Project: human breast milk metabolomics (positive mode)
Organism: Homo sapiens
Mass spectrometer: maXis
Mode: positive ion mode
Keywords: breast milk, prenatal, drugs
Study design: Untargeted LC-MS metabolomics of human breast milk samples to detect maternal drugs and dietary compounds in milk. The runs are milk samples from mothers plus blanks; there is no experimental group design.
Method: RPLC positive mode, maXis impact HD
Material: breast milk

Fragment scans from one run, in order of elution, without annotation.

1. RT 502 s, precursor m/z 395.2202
    349.1872 23
    331.1799 28
    313.1670 26
    213.0411 20
    203.0228 18
    201.0192 20
    199.0263 28
    199.0010 23
    195.0695 25
    191.0020 24
    189.0065 100
    187.0242 16
    187.0055 21
    185.0117 46
    184.9862 26
    181.0511 23
    177.0043 32
    176.9867 25
    174.9911 91
    173.0105 45
    172.9885 34
    170.9957 48
    169.0539 21
    167.0344 40
    160.9874 19
    158.9958 55
    157.0158 31
    156.9799 18
    147.0111 15
    145.0164 26
    144.9967 20
    142.9995 34
    140.9924 19
    132.9953 19
    131.0001 39
    116.9756 19

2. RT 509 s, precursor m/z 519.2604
    519.2595 100
    517.3447 4
    505.9177 3
    475.9834 3
    445.1482 3
    433.0933 3
    399.1318 3
    364.3416 3
    363.1687 5
    350.9922 3
    347.1260 3
    334.1898 3
    327.8715 4
    326.1281 3
    307.1183 3
    298.9482 3
    266.9314 3
    254.9262 3
    250.1247 3
    223.0902 6
    211.0743 3
    210.9935 3
    206.9875 3
    200.0456 3
    191.0436 3
    188.9997 3
    185.0164 3
    183.1361 3
    181.0534 4
    179.1046 3
    170.9978 4
    163.0105 4
    155.0023 4
    151.0019 3
    138.0010 3
    102.9505 4

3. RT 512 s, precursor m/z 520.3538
    500.3271 19
    484.3955 16
    475.3381 17
    475.2904 19
    465.3322 15
    459.3145 22
    424.2453 15
    420.2336 15
    389.3127 17
    365.1747 29
    364.1742 26
    363.2689 26
    363.1723 100
    332.7238 15
    328.0880 19
    323.0807 15
    311.9939 18
    308.1130 16
    307.1084 64
    306.1299 16
    279.1934 18
    277.8398 16
    272.9904 18
    270.9251 23
    251.0444 31
    250.7259 20
    240.0827 15
    225.1141 15
    219.8922 16
    212.0982 20
    195.8813 15
    185.8879 24
    172.0878 15
    154.1055 25
    130.9980 14
    89.0605 24

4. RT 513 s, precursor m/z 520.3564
    518.7783 10
    485.3940 10
    475.3233 13
    475.2880 15
    453.0987 9
    420.2399 12
    419.2352 17
    391.8471 9
    364.1786 13
    363.1725 100
    350.3811 17
    345.2036 9
    331.1270 9
    319.9622 10
    313.2806 9
    308.1141 20
    307.1100 98
    265.1844 11
    252.0520 9
    251.0435 38
    239.1229 10
    211.9653 10
    206.1808 10
    193.0374 12
    180.8758 10
    175.1551 12
    173.0175 10
    170.1662 13
    166.0118 11
    164.9048 10
    161.1306 9
    153.9922 11
    140.0744 10
    133.1157 11
    131.0027 12
    113.0607 9

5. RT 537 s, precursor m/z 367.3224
    367.3241 100
    365.2952 8
    365.1095 15
    349.1630 8
    347.1860 9
    327.1526 9
    323.2988 9
    321.2077 9
    320.2429 9
    311.2043 10
    307.1672 10
    287.9500 11
    281.2830 10
    279.1201 10
    267.1460 13
    264.1749 8
    258.1867 9
    249.1323 10
    244.1823 9
    203.0593 11
    201.0278 9
    195.1470 14
    194.1098 11
    191.8977 11
    187.1470 9
    163.1496 11
    149.0923 8
    149.0243 8
    148.0843 9
    136.1224 9
    135.1200 9
    125.0173 8
    109.1042 8
    109.0690 9
    95.0864 11
    93.9732 10

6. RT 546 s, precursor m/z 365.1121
    365.1109 100
    363.2220 7
    324.3345 8
    309.1336 8
    306.0899 8
    305.2453 8
    303.2378 7
    277.2054 7
    276.8779 7
    261.1930 8
    254.8992 7
    254.1697 8
    243.0993 8
    240.8852 10
    233.2308 7
    217.0842 7
    203.0565 9
    201.1276 8
    197.1331 8
    187.0039 11
    185.8938 8
    185.0112 9
    184.8920 15
    177.9922 9
    177.0044 8
    159.1183 7
    156.9815 9
    149.0373 9
    139.1479 10
    136.1232 7
    123.0410 8
    107.0856 9
    99.0786 7
    97.0686 11
    95.0850 14
    90.9782 10

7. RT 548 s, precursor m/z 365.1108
    365.1133 100
    363.3285 8
    363.1739 9
    362.3137 9
    358.0168 10
    347.1920 9
    329.8498 12
    322.3723 10
    321.2882 9
    305.2144 9
    305.0894 13
    303.2415 11
    283.0848 9
    273.1924 7
    257.2151 11
    249.2124 8
    247.0955 7
    242.1583 10
    227.2108 14
    222.1247 13
    212.0905 9
    207.1117 11
    203.0530 9
    203.0239 10
    184.9898 11
    184.8884 19
    177.1686 8
    177.0072 10
    143.0345 9
    133.0997 8
    126.0962 12
    124.9915 9
    121.0996 9
    109.1035 12
    102.0830 11
    87.0345 8

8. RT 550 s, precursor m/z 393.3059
    393.3035 15
    391.2050 4
    355.2390 4
    332.2009 5
    265.2752 4
    262.2547 4
    235.9043 4
    233.9117 4
    230.0604 5
    227.0671 5
    219.1338 4
    192.2021 5
    191.0409 5
    189.1656 5
    185.0788 4
    184.1004 5
    184.0764 41
    174.9943 7
    173.0113 4
    172.1014 4
    171.0367 5
    163.0897 5
    162.9960 4
    155.0104 4
    151.0345 5
    150.0283 14
    149.0266 100
    144.0518 4
    143.0656 4
    135.0008 4
    123.0809 4
    121.0341 5
    108.0831 4
    98.9798 7
    87.0438 6
    58.9037 5

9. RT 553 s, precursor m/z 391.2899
    389.2515 6
    389.2142 6
    375.3586 9
    373.3087 6
    373.1397 6
    300.2032 6
    296.1253 7
    284.3373 6
    264.2749 13
    253.9072 6
    251.9787 7
    223.2135 8
    220.8852 6
    213.0499 6
    207.0689 6
    203.0269 6
    201.1054 6
    201.0377 8
    189.1689 7
    189.0049 8
    185.0143 8
    184.8951 12
    184.0793 6
    174.9899 8
    172.0990 7
    161.1334 6
    158.0871 7
    150.0311 35
    149.0262 100
    125.0004 7
    122.9685 7
    121.0341 6
    120.0979 8
    119.0890 8
    109.0968 8
    107.0879 9

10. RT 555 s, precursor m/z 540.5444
    540.5461 62
    528.3622 9
    481.3075 8
    442.4310 8
    412.2806 10
    407.3188 8
    365.1118 8
    362.8060 10
    355.2015 9
    346.8293 9
    313.3389 10
    313.3124 9
    312.3073 19
    311.2992 55
    294.9429 9
    284.3000 20
    283.2682 32
    257.2714 21
    256.2673 100
    240.2351 8
    237.1363 8
    234.1519 9
    219.2250 8
    217.1021 11
    202.9759 8
    184.8893 10
    179.0709 8
    172.1066 9
    163.0010 8
    159.1260 9
    158.0791 9
    155.1119 9
    131.9921 10
    123.1206 9
    109.1051 11
    102.0972 10

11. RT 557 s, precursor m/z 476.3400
    459.3140 6
    433.7497 4
    429.3727 4
    415.3356 3
    404.2516 6
    403.2514 21
    365.1996 8
    363.7625 4
    349.1888 4
    348.1856 31
    347.2531 5
    347.1855 100
    343.2261 4
    322.1635 4
    309.1146 4
    292.1240 11
    291.1208 95
    273.0691 4
    250.1215 4
    244.9548 4
    237.0578 3
    236.0655 12
    235.0573 32
    219.1377 3
    216.0237 4
    207.9117 3
    193.1053 4
    167.0981 4
    159.0320 5
    158.9716 4
    147.1183 15
    107.9686 4
    106.8540 4
    95.0507 5
    71.0099 4
    55.8982 3

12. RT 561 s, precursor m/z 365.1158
    365.1185 100
    362.2481 9
    348.1062 9
    347.1044 9
    331.3412 10
    317.2164 9
    305.0836 29
    277.1216 9
    250.2256 10
    237.1194 11
    235.2162 10
    225.1167 11
    213.1702 15
    203.0536 10
    193.2023 11
    191.1850 12
    187.1169 10
    184.9208 12
    173.0975 9
    165.1332 8
    164.9417 9
    162.0466 10
    158.9695 11
    155.0733 14
    150.1521 16
    148.9681 10
    143.0878 9
    135.1149 9
    133.1051 8
    123.1236 16
    109.1016 10
    105.0759 13
    98.1082 8
    97.0400 13
    86.1011 9
    85.0657 13
